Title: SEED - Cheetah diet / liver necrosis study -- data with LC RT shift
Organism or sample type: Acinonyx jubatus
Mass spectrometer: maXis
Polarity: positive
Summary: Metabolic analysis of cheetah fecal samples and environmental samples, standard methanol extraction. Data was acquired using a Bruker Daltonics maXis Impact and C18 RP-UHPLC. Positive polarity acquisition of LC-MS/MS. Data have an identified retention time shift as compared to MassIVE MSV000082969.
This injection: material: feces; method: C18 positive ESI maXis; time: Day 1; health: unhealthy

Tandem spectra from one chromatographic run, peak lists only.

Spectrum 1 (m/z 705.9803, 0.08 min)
mz,intensity
602.0198,25
603.0214,6
644.0115,100
645.0129,16
685.9671,5
705.9795,46

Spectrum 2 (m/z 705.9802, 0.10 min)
mz,intensity
582.0209,5
602.0234,33
603.0283,7
622.0157,7
644.0096,100
645.0121,11
685.9716,7
705.9784,50

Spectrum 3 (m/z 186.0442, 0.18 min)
mz,intensity
72.9369,5
84.9601,100
116.9721,12
148.9611,11
174.9853,7

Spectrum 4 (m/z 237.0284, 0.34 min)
mz,intensity
72.9378,16
82.0660,5
84.0821,6
84.9606,65
86.9781,5
97.0279,4
98.9743,12
100.9391,5
100.9705,10
100.9914,100
101.9434,6
102.9719,5
102.9928,5
103.0240,6
110.0716,18
110.9757,22
116.9632,67
117.9650,6
119.0017,26
121.0674,9
128.9865,64
129.1025,7
134.9742,38
136.9509,5
137.0126,6
144.9581,5
146.9963,48
157.0454,6
160.9855,5
162.9710,5
164.9835,5
165.0065,30
165.0413,5
174.9914,10
183.0170,15
193.0026,5

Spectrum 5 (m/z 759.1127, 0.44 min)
mz,intensity
121.0650,35
138.0911,16
622.0291,100
623.0327,15

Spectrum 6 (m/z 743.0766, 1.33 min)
mz,intensity
75.8995,5
122.0590,16
644.0084,100
645.0103,15

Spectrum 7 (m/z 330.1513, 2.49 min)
mz,intensity
86.0963,5
105.0369,5
147.1030,5
162.1142,6
163.1239,16
167.0800,5
180.0842,12
195.0923,10
206.0594,5
208.1212,100
209.1232,18
215.1406,8
225.1225,5
241.1011,13

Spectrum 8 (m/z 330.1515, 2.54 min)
mz,intensity
85.0846,5
86.0988,8
128.0011,4
147.0999,8
162.1190,4
163.1230,15
180.0847,6
208.1206,100
209.1254,12
210.1297,5
213.0863,4
224.0738,10
241.1018,28

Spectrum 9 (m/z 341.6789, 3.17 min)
mz,intensity
70.0658,5
84.0808,4
86.0971,22
110.0714,100
111.0737,6
120.0815,5
141.0664,5
156.0770,5
207.0879,7
221.1019,10
249.0970,7
252.1082,8
253.0930,6
267.1084,6
288.1081,6
306.1206,11
324.1294,12

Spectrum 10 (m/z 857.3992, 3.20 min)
mz,intensity
173.0913,14
187.0713,13
214.1184,13
271.1408,8
286.1414,16
301.1116,13
355.1626,8
373.1309,12
399.1140,8
400.1820,12
416.1393,16
470.1534,23
472.2037,17
487.1798,26
497.2030,10
498.1875,7
515.2036,9
523.2188,9
541.2274,15
558.2494,13
568.2352,10
569.2176,50
570.2267,16
571.2697,10
586.2465,69
587.2487,15
640.2858,9
657.3208,28
658.3203,10
667.3055,13
668.2867,33
669.2910,17
685.3137,100
686.3158,34
687.3161,11
857.3983,30

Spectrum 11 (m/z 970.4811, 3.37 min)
mz,intensity
133.0494,7
173.0931,7
177.0538,29
213.1235,12
247.0825,6
265.0918,9
286.1410,6
309.0970,48
310.1060,7
416.1392,7
441.1366,7
472.2030,7
487.1749,13
498.2911,6
513.2641,6
541.2231,6
569.2222,15
583.2444,6
586.2447,18
600.2575,8
628.2913,9
668.2911,8
671.3340,11
682.2992,13
683.3121,8
685.3063,11
699.3284,46
700.3295,14
770.3989,14
780.3860,8
781.3727,26
782.3804,6
798.3960,100
799.3969,53
800.3945,12
970.4777,27

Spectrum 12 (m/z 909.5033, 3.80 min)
mz,intensity
169.0980,7
185.1272,6
189.0855,4
211.1429,4
215.1380,98
216.1414,11
244.0916,6
286.1742,10
310.2100,6
313.1873,4
315.1297,13
343.1522,4
383.2282,100
384.2287,23
412.1822,7
414.1986,7
428.2150,20
429.2164,5
454.2645,8
456.2419,7
482.2576,7
499.2855,10
511.2744,6
527.2789,27
528.2839,8
553.3009,7
596.2969,6
624.3349,5
695.3716,31
696.3721,11
909.4998,49

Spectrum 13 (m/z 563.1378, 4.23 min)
mz,intensity
120.0803,6
137.0602,27
138.0636,4
151.0388,100
152.0406,11
179.0703,25
187.1092,12
485.1468,11
503.1636,11

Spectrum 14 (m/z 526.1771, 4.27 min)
mz,intensity
86.0964,7
173.0928,4
180.0999,7
271.0618,5
351.1606,5
369.1772,8
387.1869,9
405.1939,10
423.2006,5
467.1390,4
485.1503,51
486.1545,16
487.1555,8
503.1630,100
504.1642,30
505.1693,6

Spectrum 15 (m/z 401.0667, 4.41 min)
mz,intensity
255.0650,100
256.0678,22
257.0678,4
265.0167,7
274.0378,50
283.0415,19
293.0118,30
294.0156,5
311.0235,35
312.0265,10
329.0327,48
330.0372,6
347.0432,5

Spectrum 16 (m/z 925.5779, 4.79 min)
mz,intensity
185.1286,5
187.0598,5
199.1039,8
227.0999,5
242.1482,5
270.1815,11
284.1997,5
299.1363,7
327.2407,6
341.2167,14
355.2343,22
356.2327,7
358.1973,32
426.3035,8
427.3061,5
454.3026,38
455.3084,7
461.1875,17
468.3272,10
471.2759,10
521.1028,5
539.0886,15
539.3887,9
567.3837,24
568.3831,10
921.9113,5
922.0065,100
923.0136,54
924.0067,5

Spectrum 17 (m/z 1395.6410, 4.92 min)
mz,intensity
109.0285,12
127.0387,15
163.0599,6
169.0491,40
187.0602,8
211.0611,5
229.0713,40
289.0913,100
290.0951,15
421.3442,6
439.3581,19
440.3572,7
457.3651,16

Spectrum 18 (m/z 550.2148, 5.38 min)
mz,intensity
393.2192,4
411.2205,31
412.2205,10
413.2307,4
429.2318,31
430.2351,8
447.2410,74
448.2459,21
509.1870,43
510.1949,10
511.1967,5
527.1983,100
528.2004,31
529.2040,11
545.2089,23
546.2153,8

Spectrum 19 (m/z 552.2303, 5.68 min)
mz,intensity
215.1813,4
357.2783,8
395.2262,83
396.2298,22
413.2368,91
414.2410,24
431.2473,34
432.2489,9
449.2574,7
493.1924,84
494.1955,19
495.1878,5
511.2042,100
512.2076,21
513.2062,8
529.2134,84
530.2178,22
531.2173,5
547.2261,17
548.2274,7

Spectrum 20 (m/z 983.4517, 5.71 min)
mz,intensity
142.9353,4
339.2665,5
357.2800,17
358.2822,5
397.2724,65
398.2773,21
493.1983,5
511.2039,25
512.2139,8
513.1990,4
517.2231,15
518.2221,5
529.2132,46
530.2191,12
531.2141,8
547.2256,11
573.1716,5
787.5127,10
788.5307,5
885.4830,100
886.4866,47
887.4871,28
888.4915,7

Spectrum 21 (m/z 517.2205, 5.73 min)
mz,intensity
142.9390,75
144.9410,5
173.1317,5
201.1626,5
241.1325,5
355.2538,5
393.2088,22
394.2074,7
395.2219,7
397.2662,11
398.2690,6
411.2188,63
412.2215,16
413.2351,19
414.2406,7
419.2516,7
429.2312,100
430.2330,16
431.2434,23
432.2515,15
433.2281,5
447.2442,46
448.2458,18
449.2612,20
450.2621,5
465.2499,39
466.2558,16
467.2625,20
493.2449,6
499.2372,6

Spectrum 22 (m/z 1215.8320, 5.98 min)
mz,intensity
431.2498,5
805.5311,10
806.5329,6
821.5226,6
822.5284,5
823.5395,100
824.5420,54
825.5419,15
841.5491,20
842.5557,11
1215.8312,8

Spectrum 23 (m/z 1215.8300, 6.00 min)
mz,intensity
821.5239,5
823.5391,100
824.5421,50
825.5439,14

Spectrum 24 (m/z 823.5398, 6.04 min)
mz,intensity
309.2636,9
355.2649,14
373.2722,12
411.2566,7
413.2650,28
414.2714,12
417.2419,16
429.2385,81
430.2396,50
431.1912,8
431.2387,41
432.2395,9
433.2023,7
433.2722,9
435.2460,100
436.2571,13
447.2477,20
449.2552,11
465.2511,39
466.2522,13
608.3799,7
616.3739,7
624.3715,63
624.8719,79
625.3680,35
625.8735,7
626.3766,10
626.8621,9
632.3585,16
805.5208,46
806.5222,20
807.5217,8
819.5083,23
820.5061,75
821.5222,99
823.5353,26

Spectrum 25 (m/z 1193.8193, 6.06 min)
mz,intensity
413.2665,100
414.2702,26
415.2725,4
803.5425,14
804.5466,7

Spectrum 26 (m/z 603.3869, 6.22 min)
mz,intensity
109.1018,4
151.0746,20
152.0798,5
165.0909,100
166.0920,11
175.0755,12
177.0919,11
191.1073,6
205.1229,5
217.0848,4
427.3556,31
428.3599,14
577.3381,8
578.3508,6
601.3663,4

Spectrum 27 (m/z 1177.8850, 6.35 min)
mz,intensity
339.2688,8
357.2796,100
358.2827,34
359.2857,4
375.2896,23
376.2932,6
785.5925,19
786.5958,11

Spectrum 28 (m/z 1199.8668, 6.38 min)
mz,intensity
413.2666,11
415.2825,100
416.2861,26
433.2932,12
807.5740,16
808.5773,9

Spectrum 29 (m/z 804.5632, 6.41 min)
mz,intensity
357.2790,13
413.2667,100
414.2692,26
415.2816,46
416.2854,7
433.2931,5

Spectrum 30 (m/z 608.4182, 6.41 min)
mz,intensity
149.1333,5
165.0904,47
166.0966,7
215.1786,7
247.1703,10
337.2524,13
339.2662,8
355.2633,19
356.2678,7
357.2791,100
358.2812,28
359.2873,5
373.2762,5
392.2444,4
401.2513,10
401.7505,5
402.2576,11
410.2584,25
410.7616,10
411.2256,5
411.2576,11
411.7682,5
413.2325,5
429.2311,62
430.2345,14
431.2471,17
432.2512,6
447.2419,65
448.2457,11
449.2581,24
450.2580,9
465.2550,13
467.2688,8

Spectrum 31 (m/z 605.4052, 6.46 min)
mz,intensity
165.0906,100
166.0947,17
357.2778,6
358.2794,4
411.2469,4
431.2460,14
449.2554,12
450.2590,5
489.2001,5
489.2879,13
490.2938,8
529.2744,4
547.2494,6

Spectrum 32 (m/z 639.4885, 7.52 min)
mz,intensity
321.2124,25
322.2172,8
339.2220,87
340.2257,15
343.2177,4
345.2390,4
357.2310,100
358.2355,15
359.2312,6
375.2427,36
376.2488,9
639.4863,19

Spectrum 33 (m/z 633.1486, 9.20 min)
mz,intensity
137.0578,3
223.0650,4
225.0462,5
227.1262,3
287.0032,6
300.0645,5
301.0646,4
355.0668,8
356.0707,5
357.0691,12
360.0669,3
373.1008,4
631.4516,3
631.4886,3
633.1494,100

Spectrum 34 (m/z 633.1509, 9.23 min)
mz,intensity
123.0414,4
223.0663,11
224.0668,3
225.0647,8
227.0147,2
267.0006,5
268.0004,2
281.0468,3
285.0127,3
287.0096,3
299.0609,5
301.0582,4
329.1659,2
329.2473,3
355.0692,6
356.0732,5
357.0702,13
372.1013,3
374.0872,2
375.0746,4
633.1479,100

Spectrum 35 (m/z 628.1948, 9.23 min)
mz,intensity
73.0475,8
91.0574,5
121.0136,6
123.0412,10
137.0052,5
167.0576,6
211.0920,6
223.0647,41
224.0636,14
225.0429,26
226.0439,4
239.1286,5
266.9990,7
281.0502,18
282.0520,5
285.0093,32
286.0121,10
295.1217,5
297.0903,4
299.0623,29
300.0634,11
303.0262,5
323.1600,6
341.0138,12
355.0694,100
356.0710,24
357.0709,22
359.0301,15
360.0208,5
371.1038,9
373.0929,6
429.0953,7
625.0261,7
625.3112,10
625.3822,8

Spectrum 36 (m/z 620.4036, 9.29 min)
mz,intensity
125.9905,6
274.9321,4
289.9443,5
290.9275,5
291.9388,5
329.9581,5
331.9541,10
333.9485,5
351.9582,6
353.9570,6
373.9655,4
393.9727,20
395.9667,5
413.9757,14
415.9745,13
455.9869,25
457.9843,7
475.9961,21
477.9902,40
540.0061,100
541.0094,13
558.0204,29
559.0188,4

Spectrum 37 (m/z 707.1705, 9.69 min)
mz,intensity
123.0449,1
209.0820,1
223.0633,5
226.0481,1
251.0900,1
267.0019,1
281.0490,3
282.0565,1
285.0085,2
298.0880,1
299.0690,2
341.0128,1
343.0198,2
355.0721,5
356.0696,5
357.0701,3
358.0684,3
359.0293,2
361.0330,2
372.1119,2
373.0981,2
431.0877,2
707.1689,100

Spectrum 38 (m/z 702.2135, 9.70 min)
mz,intensity
73.0471,9
149.0444,9
167.0557,4
184.8889,7
207.0338,8
223.0633,30
224.0671,7
225.0439,17
266.9971,17
268.9809,6
281.0526,11
282.0496,7
283.0489,6
285.0105,19
287.0053,5
297.0865,8
299.0617,29
300.0616,5
341.0157,24
342.0193,7
355.0691,100
356.0680,29
357.0664,13
359.0284,36
360.0270,6
361.0267,6
371.0985,19
372.1029,6
373.0981,5
429.0866,21
430.0905,10
445.1182,6

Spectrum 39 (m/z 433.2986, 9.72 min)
mz,intensity
164.9855,33
165.9920,5
179.0011,100
179.9980,17
180.9805,40
181.9796,7
183.0000,7
194.9960,39
195.9951,14
196.9771,15
197.0120,35
198.0075,7
198.9923,24
210.9903,30
213.0092,34
214.9871,29
229.0025,38
230.0005,23
230.9980,8
232.9958,6
249.0818,14
267.0878,13
283.0888,12
430.3222,6
431.3022,5
431.3452,6
433.2961,22

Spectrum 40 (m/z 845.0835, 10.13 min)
mz,intensity
271.1181,5
845.0805,100
